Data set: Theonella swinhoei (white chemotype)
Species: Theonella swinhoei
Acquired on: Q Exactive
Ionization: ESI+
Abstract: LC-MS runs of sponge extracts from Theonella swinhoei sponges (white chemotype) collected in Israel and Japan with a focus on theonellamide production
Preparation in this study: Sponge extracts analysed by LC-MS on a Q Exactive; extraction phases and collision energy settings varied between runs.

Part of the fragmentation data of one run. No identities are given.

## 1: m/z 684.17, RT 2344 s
Product m/z: 157.1222; 159.1379; 171.1379; 172.1412; 175.1329; 177.1120; 225.0423; 227.2005; 228.2040; 233.1745; 255.2316; 264.0648; 285.0094; 291.2158; 297.2787; 299.0613; 307.2634; 313.2731; 353.2657; 354.2688; 355.0694; 355.2731; 356.0693; 359.0283; 360.0292; 369.1824; 373.2519; 413.3043
RA: 10; 3; 6; 4; 25; 3; 3; 8; 4; 11; 3; 2; 8; 3; 3; 7; 7; 4; 100; 23; 10; 4; 3; 11; 4; 2; 4; 2

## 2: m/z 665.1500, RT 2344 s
Product m/z: 157.1224; 158.1259; 159.1380; 171.1382; 173.1173; 175.1329; 176.1365; 227.2003; 233.1745; 234.1776; 251.1847; 285.0094; 291.2159; 299.0608; 307.2628; 309.2265; 313.2342; 313.2732; 335.1633; 349.2579; 354.2088; 355.0688; 355.2111; 359.0281; 367.2688; 393.2014; 592.4400; 593.4391
RA: 38; 4; 8; 4; 5; 100; 7; 4; 45; 5; 5; 8; 11; 6; 9; 6; 13; 6; 6; 3; 19; 8; 6; 11; 4; 5; 9; 4

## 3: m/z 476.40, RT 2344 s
Product m/z: 109.1016; 117.0912; 133.0860; 177.1121; 283.1324; 283.2625; 285.0093; 286.0097; 287.0070; 309.2785; 310.2818; 311.2858; 313.0891; 313.2727; 315.1611; 316.1643; 333.1721; 355.0695; 356.0703; 357.0677
RA: 2; 3; 14; 2; 7; 3; 9; 3; 3; 100; 24; 3; 3; 3; 12; 2; 6; 14; 8; 6

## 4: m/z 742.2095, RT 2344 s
Product m/z: 157.1224; 167.0556; 171.1380; 172.1413; 175.1329; 177.1124; 199.1691; 227.2005; 228.2038; 233.1745; 255.2318; 285.0092; 286.0101; 299.0615; 300.0618; 301.0601; 301.1409; 307.2629; 309.2784; 313.2737; 355.0697; 356.0700; 357.0678; 359.0280; 360.0293; 361.0260; 413.2659; 414.2691
RA: 9; 2; 72; 11; 21; 3; 6; 100; 19; 7; 7; 11; 3; 13; 4; 2; 4; 6; 4; 3; 12; 5; 3; 10; 3; 2; 12; 3

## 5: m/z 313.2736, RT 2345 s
Product m/z: 55.0552; 57.0344; 57.0707; 58.0740; 67.0550; 69.0707; 71.0863; 72.0896; 81.0705; 83.0862; 85.1018; 86.1052; 89.0603; 91.0547; 93.0705; 95.0861; 96.0895; 97.1018; 103.0755; 109.1016; 111.1171; 123.1171; 133.1011; 149.1318; 159.1170; 173.1327; 257.2480; 313.2745
RA: 5; 28; 100; 7; 16; 25; 85; 3; 42; 31; 52; 3; 12; 9; 4; 64; 3; 16; 4; 29; 4; 12; 10; 3; 22; 7; 3; 18

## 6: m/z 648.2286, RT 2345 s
Product m/z: 193.1436; 215.1637; 227.1998; 233.1746; 234.1781; 245.2262; 251.1844; 285.0095; 291.2163; 299.0609; 300.0619; 307.2638; 308.2667; 309.2268; 313.2739; 320.2559; 349.2582; 355.0688; 359.0267; 362.1361; 367.2729; 425.3071; 447.1113; 447.2973; 473.1267; 505.3343; 563.3761; 621.4168
RA: 5; 8; 8; 100; 18; 4; 11; 14; 23; 21; 4; 28; 5; 15; 5; 18; 9; 13; 4; 4; 15; 4; 3; 3; 8; 4; 4; 4

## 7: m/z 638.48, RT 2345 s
Product m/z: 133.0860; 147.1166; 157.1223; 171.1379; 172.1412; 175.1329; 199.1692; 227.2004; 228.2038; 229.2064; 233.1745; 239.0466; 282.2786; 285.0091; 307.2622; 337.0231; 338.0266; 355.0688; 393.0858; 394.0892; 469.1172; 470.1203; 525.1799; 526.1830; 527.1861; 581.2426; 582.2463; 583.2487
RA: 9; 7; 11; 50; 20; 28; 6; 53; 41; 5; 13; 8; 6; 5; 5; 54; 8; 5; 44; 10; 30; 9; 100; 35; 6; 81; 31; 9

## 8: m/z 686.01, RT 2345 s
Product m/z: 225.0420; 227.2000; 233.1746; 239.0944; 255.2304; 264.0646; 270.2782; 282.2787; 285.0088; 291.2158; 297.2784; 299.0620; 307.2631; 310.1586; 313.2733; 353.2657; 354.2693; 355.0695; 355.2711; 356.0710; 357.0663; 359.0279; 360.0301; 361.0256; 362.1363; 373.2531; 413.3072; 462.1899
RA: 5; 7; 14; 3; 3; 4; 3; 3; 12; 4; 4; 12; 13; 4; 11; 100; 40; 16; 8; 5; 4; 16; 6; 3; 3; 5; 6; 4

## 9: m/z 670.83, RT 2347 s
Product m/z: 149.0234; 157.1224; 159.1382; 167.0338; 173.1172; 175.1329; 176.1361; 227.2004; 233.1747; 234.1779; 251.1850; 264.0649; 283.2630; 285.0090; 291.2166; 299.0615; 307.2627; 309.2272; 355.0691; 356.0709; 359.0273; 360.0281; 361.0259; 445.2104; 447.2922; 505.3348; 563.3755; 621.4205
RA: 45; 36; 9; 5; 5; 100; 10; 80; 45; 7; 5; 5; 12; 16; 13; 15; 10; 4; 16; 7; 10; 5; 5; 8; 6; 9; 6; 9

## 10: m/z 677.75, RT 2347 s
Product m/z: 149.0233; 157.1224; 171.1379; 175.1329; 199.1691; 227.2004; 233.1745; 239.2368; 313.2732; 314.2767
RA: 4; 2; 72; 6; 8; 100; 3; 6; 18; 3

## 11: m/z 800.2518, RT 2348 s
Product m/z: 173.0594; 175.1329; 177.1122; 185.1537; 199.1694; 219.1745; 227.2002; 229.1065; 233.1746; 283.2621; 285.0092; 299.0615; 300.0619; 307.2628; 313.2739; 321.1325; 323.1489; 355.0694; 356.0705; 357.0684; 359.0274; 360.0295; 377.1588; 379.2119; 395.1694; 433.2233; 469.1652; 471.2036
RA: 13; 100; 14; 13; 15; 11; 26; 19; 40; 15; 47; 58; 13; 32; 16; 13; 29; 63; 24; 16; 38; 16; 22; 15; 12; 16; 11; 13

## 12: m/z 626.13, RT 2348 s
Product m/z: 133.0860; 149.0235; 149.0448; 157.1223; 167.0555; 175.1329; 223.0636; 225.0428; 227.2004; 233.1745; 247.2419; 261.2211; 265.2521; 268.9778; 281.0506; 282.2788; 283.2617; 285.0094; 291.2164; 299.0615; 307.2626; 313.2736; 328.1796; 329.1790; 355.0696; 359.0280; 368.3516; 373.0790
RA: 11; 6; 4; 13; 6; 34; 33; 20; 82; 14; 6; 10; 6; 9; 4; 11; 12; 73; 4; 50; 5; 6; 4; 4; 100; 41; 9; 4

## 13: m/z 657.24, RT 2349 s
Product m/z: 149.0233; 150.0268; 157.1222; 159.1382; 167.0338; 171.1377; 172.1414; 173.1171; 175.1328; 176.1365; 227.2002; 228.2038; 229.2065; 233.1747; 234.1779; 285.0087; 291.2162; 299.0607; 307.2621; 355.0688; 505.3328; 525.1763; 526.1837; 563.3772; 581.2407; 582.2449; 583.2476; 621.4168
RA: 99; 6; 37; 7; 15; 12; 8; 5; 100; 10; 40; 19; 7; 39; 6; 6; 10; 4; 13; 6; 6; 10; 14; 5; 10; 22; 7; 6

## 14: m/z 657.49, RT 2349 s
Product m/z: 149.0233; 150.0266; 157.1223; 158.1257; 159.1380; 167.0339; 171.1381; 172.1412; 173.1171; 175.1329; 176.1359; 227.2004; 228.2044; 229.2061; 233.1747; 234.1777; 285.0087; 291.2161; 299.0610; 307.2631; 355.0693; 367.2675; 505.3341; 526.1808; 563.3746; 582.2460; 583.2471; 621.4166
RA: 100; 6; 31; 3; 6; 16; 4; 3; 4; 76; 7; 32; 8; 3; 32; 4; 7; 8; 7; 9; 5; 4; 5; 9; 4; 16; 6; 4

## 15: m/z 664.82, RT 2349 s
Product m/z: 157.1223; 159.1378; 173.1177; 175.1329; 176.1363; 233.1745; 234.1776; 251.1854; 285.0094; 291.2164; 299.0619; 307.2634; 309.2258; 313.2341; 313.2735; 335.1660; 349.2583; 354.2087; 355.0692; 355.2099; 359.0275; 367.2687; 447.2916; 501.0171; 505.3355; 563.3775; 592.4374; 621.4216
RA: 39; 9; 6; 100; 9; 43; 5; 4; 9; 8; 5; 7; 5; 8; 5; 4; 4; 18; 7; 4; 9; 4; 4; 4; 4; 4; 5; 5

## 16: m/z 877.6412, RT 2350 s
Product m/z: 195.0823; 227.2005; 233.1743; 234.1778; 259.1685; 282.2778; 283.1319; 285.0092; 286.0087; 291.2166; 299.0617; 300.0625; 301.0590; 307.2632; 309.2267; 313.2721; 355.0688; 356.0694; 357.0674; 359.0291; 363.9399; 477.2081; 505.3362; 581.2438; 621.4168; 737.4993; 795.5413; 853.5851
RA: 6; 14; 100; 8; 8; 7; 18; 58; 9; 18; 54; 8; 6; 56; 9; 15; 80; 26; 17; 28; 21; 24; 7; 8; 19; 8; 8; 16

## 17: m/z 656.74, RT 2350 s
Product m/z: 149.0233; 157.1224; 159.1379; 167.0340; 171.1380; 172.1409; 173.1173; 175.1329; 176.1363; 227.2004; 228.2041; 229.2072; 233.1747; 234.1778; 291.2163; 299.0608; 307.2633; 337.0221; 355.0693; 393.0854; 525.1794; 526.1841; 563.3737; 581.2426; 582.2454; 583.2513; 621.4148; 637.3062
RA: 100; 33; 9; 15; 22; 13; 5; 88; 8; 51; 23; 9; 38; 5; 8; 5; 11; 5; 6; 10; 23; 12; 6; 40; 22; 8; 4; 5

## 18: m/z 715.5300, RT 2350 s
Product m/z: 157.1223; 175.1330; 177.1124; 227.2005; 228.2035; 233.1746; 240.0801; 283.2624; 285.0093; 299.0617; 300.0617; 307.2626; 308.1421; 310.1586; 311.1641; 313.2733; 314.2766; 329.1766; 330.1798; 347.1871; 355.0693; 356.0700; 359.0280; 361.0257; 403.2140; 416.1456; 457.2634; 458.2686
RA: 14; 34; 5; 100; 11; 15; 5; 7; 15; 17; 4; 12; 6; 23; 9; 34; 8; 29; 7; 10; 21; 5; 10; 4; 4; 5; 16; 5

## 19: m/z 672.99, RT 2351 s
Product m/z: 149.0234; 150.0266; 157.1223; 159.1383; 167.0338; 173.1172; 175.1329; 176.1364; 227.2005; 228.2039; 233.1747; 234.1776; 251.1850; 283.2624; 285.0091; 291.2159; 299.0618; 307.2623; 349.2580; 355.0692; 356.0688; 359.0280; 367.2674; 445.2076; 447.2911; 505.3375; 563.3770; 621.4203
RA: 91; 6; 33; 6; 16; 5; 90; 10; 100; 17; 45; 7; 5; 6; 15; 13; 12; 9; 5; 17; 6; 7; 6; 6; 5; 7; 8; 8

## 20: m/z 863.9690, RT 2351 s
Product m/z: 217.1591; 227.2003; 233.1746; 234.1783; 251.1850; 283.2632; 285.0096; 286.0097; 291.2166; 299.0617; 300.0613; 301.0586; 304.2607; 307.2626; 309.2265; 309.2774; 313.2734; 337.9240; 349.2578; 355.0697; 356.0702; 357.0668; 359.0283; 360.0272; 363.9407; 364.9467; 367.2675; 390.9640
RA: 8; 16; 100; 19; 11; 12; 32; 8; 22; 32; 9; 7; 91; 29; 13; 7; 10; 9; 8; 55; 20; 8; 23; 10; 24; 9; 12; 12

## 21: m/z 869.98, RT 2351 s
Product m/z: 227.2002; 233.1747; 234.1782; 251.1849; 285.0096; 291.2164; 299.0616; 300.0619; 304.2606; 305.2653; 307.2627; 309.2276; 313.2736; 355.0699; 356.0703; 357.0686; 359.0277; 367.2674; 389.2488; 425.3088; 447.2935; 505.3357; 563.3785; 621.4177; 679.4621; 737.5013; 795.5415; 853.5844
RA: 18; 100; 16; 10; 28; 24; 57; 16; 49; 28; 26; 15; 15; 37; 13; 10; 25; 13; 10; 11; 11; 11; 14; 17; 18; 21; 18; 17

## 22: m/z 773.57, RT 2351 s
Product m/z: 167.0341; 173.0595; 175.1329; 176.1364; 177.1125; 227.2006; 233.1746; 255.2318; 285.0094; 286.0103; 291.2167; 299.0612; 301.1411; 307.2634; 309.2266; 313.2733; 323.2576; 329.1773; 355.0696; 356.0692; 357.0685; 359.0276; 360.0288; 399.2506; 427.3569; 428.3581; 621.4220; 756.5491
RA: 20; 9; 100; 10; 11; 21; 48; 11; 42; 12; 9; 37; 26; 29; 8; 32; 9; 9; 59; 20; 11; 28; 13; 12; 31; 8; 9; 14

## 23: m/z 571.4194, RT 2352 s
Product m/z: 175.1330; 176.1363; 177.1126; 227.2005; 228.2038; 233.1746; 261.2212; 262.2244; 264.0650; 282.2788; 285.0094; 291.2157; 299.0613; 307.2626; 309.2262; 311.2937; 312.2975; 313.2704; 355.0695; 362.1398; 368.3519; 369.3555; 370.3582; 468.3848; 513.1924; 514.4254; 569.3247; 569.4677
RA: 61; 5; 8; 100; 20; 24; 20; 6; 7; 6; 10; 5; 10; 8; 5; 19; 19; 6; 10; 6; 36; 86; 21; 5; 8; 30; 6; 12

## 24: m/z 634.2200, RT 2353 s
Product m/z: 133.0860; 157.1223; 171.1379; 172.1413; 175.1331; 199.1693; 227.2004; 228.2039; 233.1742; 299.0608; 304.2607; 307.2633; 353.2656; 354.2685; 355.0696; 616.5490
RA: 5; 4; 77; 7; 10; 11; 100; 12; 4; 2; 5; 3; 16; 3; 2; 2

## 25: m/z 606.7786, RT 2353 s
Product m/z: 133.0861; 135.0804; 149.0232; 149.1325; 157.1221; 159.1382; 169.0259; 174.9922; 175.0747; 175.1330; 176.1360; 177.1125; 179.1065; 199.1693; 227.1997; 233.1745; 247.2414; 250.9998; 264.0648; 265.2523; 282.2787; 285.0084; 299.0614; 307.2618; 309.2786; 355.0687; 359.0284; 362.1374
RA: 30; 4; 5; 4; 19; 3; 8; 25; 4; 45; 4; 8; 5; 100; 4; 19; 5; 6; 4; 4; 6; 8; 12; 9; 38; 7; 4; 5

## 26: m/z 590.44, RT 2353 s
Product m/z: 163.1484; 175.1330; 176.1362; 177.1122; 179.0638; 199.1693; 200.1721; 227.2000; 228.2318; 233.1747; 247.2417; 264.0647; 265.2520; 282.2788; 285.0096; 291.2679; 299.0623; 307.2618; 309.2778; 310.3125; 313.2734; 353.2107; 354.2099; 355.0706; 379.2169; 381.2142; 572.5251; 588.4061
RA: 11; 96; 12; 13; 15; 100; 10; 12; 13; 38; 16; 11; 13; 27; 31; 12; 20; 22; 42; 22; 11; 23; 11; 24; 14; 11; 20; 12

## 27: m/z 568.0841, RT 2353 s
Product m/z: 123.1170; 133.0860; 149.0232; 157.1224; 171.1379; 175.1329; 227.2004; 228.2039; 233.1746; 261.2211; 282.2782; 284.2950; 311.2942; 312.2975; 328.3204; 368.3520; 369.3553; 370.3587; 394.3672; 407.8153; 425.8273; 426.8261
RA: 16; 4; 2; 4; 5; 7; 36; 4; 3; 5; 3; 2; 26; 5; 2; 100; 27; 3; 5; 2; 4; 2

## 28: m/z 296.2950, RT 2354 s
Product m/z: 55.0551; 57.0707; 58.0296; 67.0550; 69.0707; 71.0863; 81.0705; 83.0862; 85.1018; 93.0704; 95.0861; 97.0654; 97.1017; 100.0761; 107.0859; 109.1016; 111.1172; 114.0918; 121.1014; 123.1172; 128.1072; 130.9792; 133.1014; 135.1169; 142.1227; 148.9896; 149.1326; 283.0301
RA: 27; 71; 56; 33; 100; 56; 68; 90; 35; 21; 83; 18; 78; 34; 24; 50; 30; 35; 31; 23; 31; 16; 20; 29; 17; 18; 17; 37

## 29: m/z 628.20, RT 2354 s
Product m/z: 133.0860; 149.0448; 157.1222; 167.0554; 175.1330; 223.0636; 224.0641; 225.0427; 227.2004; 228.2037; 233.1745; 247.2418; 265.2524; 268.9777; 282.2789; 285.0094; 286.0096; 287.0070; 299.0614; 300.0617; 301.0593; 313.2734; 355.0697; 356.0702; 357.0680; 359.0280; 360.0287; 361.0256
RA: 8; 6; 8; 8; 18; 41; 7; 24; 66; 10; 7; 8; 8; 9; 21; 81; 19; 9; 52; 14; 6; 11; 100; 34; 17; 39; 13; 7

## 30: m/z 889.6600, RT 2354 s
Product m/z: 215.1639; 227.2004; 233.1747; 234.1777; 251.1848; 285.0093; 291.2162; 299.0614; 307.2629; 309.2270; 349.2560; 355.0692; 356.0707; 357.0683; 359.0286; 361.0263; 367.2688; 425.3116; 447.2931; 499.3869; 505.3319; 563.3763; 621.4149; 679.4603; 737.5035; 738.5046; 795.5449; 853.5873
RA: 9; 8; 100; 15; 11; 18; 23; 18; 22; 13; 10; 27; 11; 9; 19; 7; 12; 8; 7; 8; 9; 11; 11; 13; 11; 7; 13; 13

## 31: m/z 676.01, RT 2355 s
Product m/z: 149.0234; 150.0267; 157.1224; 159.1380; 167.0340; 173.1175; 175.1330; 176.1367; 227.2003; 228.2041; 233.1748; 234.1779; 239.2370; 251.1848; 264.0654; 285.0097; 291.2155; 299.0613; 307.2629; 309.2272; 313.2735; 355.0699; 359.0284; 362.1383; 447.2943; 505.3347; 563.3752; 621.4199
RA: 100; 11; 28; 7; 24; 4; 75; 7; 7; 4; 35; 4; 4; 4; 4; 6; 7; 6; 5; 4; 13; 7; 4; 4; 4; 4; 4; 5

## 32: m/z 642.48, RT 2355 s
Product m/z: 133.0861; 135.1172; 149.0236; 157.1224; 159.1382; 173.1176; 175.1330; 176.1361; 177.1120; 177.1632; 227.2003; 233.1747; 247.2425; 251.1853; 255.2319; 259.2420; 261.2213; 282.2795; 283.2610; 285.0090; 291.2169; 299.0613; 307.2627; 309.2270; 313.2737; 355.0697; 359.0265; 367.2685
RA: 27; 5; 12; 38; 9; 5; 100; 10; 7; 6; 14; 38; 6; 5; 12; 5; 42; 12; 11; 14; 8; 13; 24; 5; 9; 17; 6; 5

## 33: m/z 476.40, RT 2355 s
Product m/z: 102.1283; 117.0913; 133.0860; 177.1122; 283.1324; 285.0096; 286.0099; 297.1502; 309.2786; 310.2818; 311.2863; 315.1613; 316.1642; 333.1720; 334.1750; 355.0696; 356.0703; 357.0680
RA: 2; 2; 14; 3; 3; 6; 2; 3; 100; 24; 3; 19; 5; 10; 2; 9; 5; 4

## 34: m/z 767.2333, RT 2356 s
Product m/z: 171.1380; 173.0595; 175.1330; 176.1365; 177.1124; 227.2005; 228.2041; 233.1747; 283.2626; 285.0092; 286.0096; 299.0616; 307.2634; 313.2734; 355.0695; 356.0699; 357.0691; 359.0280; 360.0278; 437.1913; 448.3608; 572.5221; 616.5514; 704.6022; 705.6057; 748.6299; 749.6335; 750.6396
RA: 56; 11; 100; 12; 16; 86; 12; 45; 17; 46; 15; 57; 31; 11; 58; 21; 16; 46; 14; 12; 12; 14; 15; 21; 12; 56; 28; 11

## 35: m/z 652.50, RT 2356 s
Product m/z: 157.1223; 171.1380; 172.1412; 175.1328; 199.1693; 227.2005; 228.2038; 233.1745; 525.1798; 581.2438
RA: 2; 79; 10; 6; 15; 100; 16; 3; 2; 4

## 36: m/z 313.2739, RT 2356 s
Product m/z: 55.0551; 57.0343; 57.0707; 67.0551; 69.0706; 71.0864; 81.0705; 83.0861; 85.1018; 89.0604; 91.0547; 95.0861; 97.1015; 103.0757; 107.0861; 109.1016; 111.1172; 121.1015; 123.1169; 131.0859; 133.1012; 135.1166; 149.0232; 159.1168; 173.1325; 225.0419; 253.1944; 313.2743
RA: 10; 29; 100; 22; 35; 79; 37; 30; 46; 9; 20; 50; 23; 8; 4; 32; 4; 8; 9; 4; 14; 4; 7; 34; 17; 7; 8; 14

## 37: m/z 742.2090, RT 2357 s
Product m/z: 157.1224; 167.0556; 171.1380; 172.1413; 175.1330; 177.1124; 199.1692; 227.2006; 228.2039; 233.1746; 255.2318; 256.2352; 285.0094; 286.0097; 291.2167; 299.0617; 300.0624; 301.0590; 301.1411; 307.2631; 309.2783; 355.0697; 356.0702; 357.0685; 359.0280; 360.0284; 413.2651; 737.5024
RA: 15; 4; 63; 10; 36; 4; 7; 100; 19; 16; 20; 5; 16; 5; 4; 20; 5; 4; 5; 10; 7; 22; 8; 5; 16; 5; 9; 4

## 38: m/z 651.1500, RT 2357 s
Product m/z: 157.1223; 171.1379; 172.1413; 175.1329; 199.1693; 227.2005; 228.2038; 233.1748
RA: 3; 78; 6; 6; 15; 100; 9; 3

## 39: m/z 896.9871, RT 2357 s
Product m/z: 197.1533; 227.2003; 233.1746; 234.1779; 251.1852; 285.0094; 291.2157; 299.0616; 307.2627; 313.2739; 355.0695; 356.0706; 357.0695; 359.0283; 363.9417; 389.2521; 447.2950; 505.3319; 563.3736; 621.4161; 668.4954; 679.4603; 737.5039; 738.5052; 795.5503; 853.5845; 878.6923; 879.7086
RA: 19; 36; 100; 14; 13; 45; 21; 36; 45; 19; 84; 29; 19; 31; 13; 13; 13; 14; 16; 19; 17; 21; 26; 13; 24; 29; 22; 13

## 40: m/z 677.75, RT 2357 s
Product m/z: 149.0233; 157.1223; 167.0337; 171.1379; 175.1328; 227.2005; 233.1747; 239.2366; 313.2737
RA: 14; 5; 3; 72; 11; 100; 5; 2; 8

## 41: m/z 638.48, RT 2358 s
Product m/z: 133.0861; 157.1223; 171.1380; 172.1414; 175.1330; 199.1693; 200.1730; 227.2005; 228.2040; 229.2065; 233.1746; 247.2422; 282.2791; 285.0093; 297.2778; 299.0615; 307.2633; 337.0238; 354.2082; 355.0700; 393.0855; 469.1173; 525.1800; 526.1819; 535.3704; 581.2425; 582.2456; 594.4453
RA: 23; 22; 84; 40; 59; 17; 9; 100; 65; 8; 27; 8; 10; 13; 8; 12; 12; 15; 10; 12; 14; 10; 27; 9; 11; 21; 10; 8

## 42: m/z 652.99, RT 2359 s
Product m/z: 157.1224; 171.1379; 172.1412; 175.1328; 199.1692; 200.1728; 227.2004; 228.2038; 233.1743; 581.2414
RA: 2; 77; 9; 5; 16; 2; 100; 17; 2; 4

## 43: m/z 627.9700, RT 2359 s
Product m/z: 133.0860; 149.0449; 157.1223; 167.0555; 175.1329; 223.0636; 224.0640; 225.0426; 227.2004; 228.2039; 233.1746; 261.2209; 268.9780; 282.2790; 285.0095; 286.0098; 287.0068; 299.0614; 300.0621; 301.0593; 307.2630; 313.2732; 355.0697; 356.0703; 357.0679; 359.0281; 360.0287; 361.0260
RA: 8; 6; 7; 9; 18; 43; 8; 24; 58; 9; 6; 5; 10; 10; 86; 21; 9; 56; 14; 6; 6; 7; 100; 36; 16; 46; 13; 7

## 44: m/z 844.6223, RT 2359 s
Product m/z: 175.1329; 177.1123; 185.1538; 227.2006; 233.1749; 234.1777; 247.2420; 251.1857; 265.2529; 282.2791; 285.0096; 286.0092; 291.2167; 299.0610; 307.2631; 311.2932; 323.2579; 355.0702; 356.0698; 357.0676; 359.0284; 360.0302; 361.0281; 368.3522; 369.3546; 455.3996; 468.4410; 469.4120
RA: 100; 10; 17; 31; 51; 9; 26; 10; 24; 45; 41; 13; 14; 26; 41; 17; 12; 59; 22; 15; 45; 14; 10; 25; 9; 24; 25; 24

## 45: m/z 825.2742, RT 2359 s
Product m/z: 171.1379; 173.0599; 175.0754; 175.1330; 176.1366; 177.1122; 185.1539; 199.1699; 225.0428; 227.2008; 233.1744; 283.2619; 285.0092; 286.0093; 287.0075; 291.2153; 299.0616; 300.0626; 307.2635; 309.2785; 323.2574; 355.0694; 356.0706; 357.0685; 359.0281; 360.0295; 361.0250; 499.3895
RA: 7; 13; 8; 100; 13; 11; 12; 10; 7; 34; 47; 14; 47; 9; 10; 11; 43; 10; 33; 8; 9; 65; 26; 19; 35; 11; 11; 9

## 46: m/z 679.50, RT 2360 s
Product m/z: 149.0233; 157.1224; 171.1380; 172.1414; 175.1330; 189.0159; 227.2006; 228.2040; 233.1744; 239.2370; 301.1412; 313.2738; 314.2773; 399.2492
RA: 4; 5; 79; 10; 16; 2; 100; 17; 7; 3; 9; 8; 2; 6

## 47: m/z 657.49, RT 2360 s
Product m/z: 149.0233; 150.0267; 157.1223; 159.1382; 167.0339; 171.1378; 173.1177; 175.1329; 176.1362; 227.2003; 228.2040; 233.1747; 234.1779; 285.0098; 291.2166; 299.0617; 307.2639; 355.0699; 582.2474
RA: 100; 5; 16; 4; 15; 3; 2; 41; 4; 18; 5; 16; 2; 3; 3; 4; 2; 3; 2

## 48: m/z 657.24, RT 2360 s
Product m/z: 149.0233; 150.0267; 157.1223; 159.1379; 167.0339; 171.1380; 172.1413; 173.1172; 175.1329; 176.1360; 227.2004; 228.2040; 233.1745; 285.0097; 291.2162; 299.0612; 307.2640; 355.0690; 359.0281; 582.2463
RA: 100; 6; 16; 4; 16; 5; 3; 2; 42; 4; 23; 7; 14; 3; 3; 3; 3; 4; 2; 3

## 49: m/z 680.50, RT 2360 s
Product m/z: 157.1223; 171.1380; 172.1413; 175.1329; 176.1366; 189.0158; 227.2005; 228.2038; 233.1746; 291.2147; 301.1407; 302.1438; 313.2737; 399.2509
RA: 8; 80; 10; 23; 2; 2; 100; 19; 10; 3; 11; 3; 5; 5

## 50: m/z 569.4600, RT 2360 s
Product m/z: 123.1171; 133.0860; 157.1225; 175.1330; 227.2005; 228.2040; 311.2943; 312.2976; 368.3521; 369.3554; 370.3584; 394.3680
RA: 17; 2; 2; 4; 16; 2; 29; 7; 100; 28; 4; 5

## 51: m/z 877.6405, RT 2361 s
Product m/z: 195.0831; 227.2000; 233.1745; 251.1851; 282.2780; 283.1312; 285.0092; 286.0096; 291.2159; 299.0618; 307.2630; 308.2659; 313.0890; 323.2578; 354.2085; 355.0699; 356.0720; 357.0672; 359.0291; 360.0277; 363.9397; 477.2068; 499.3883; 500.3915; 621.4183; 737.5032; 795.5417; 853.5759
RA: 12; 20; 80; 12; 12; 13; 56; 13; 17; 58; 64; 16; 11; 14; 15; 100; 28; 15; 32; 15; 14; 20; 26; 14; 14; 16; 12; 19
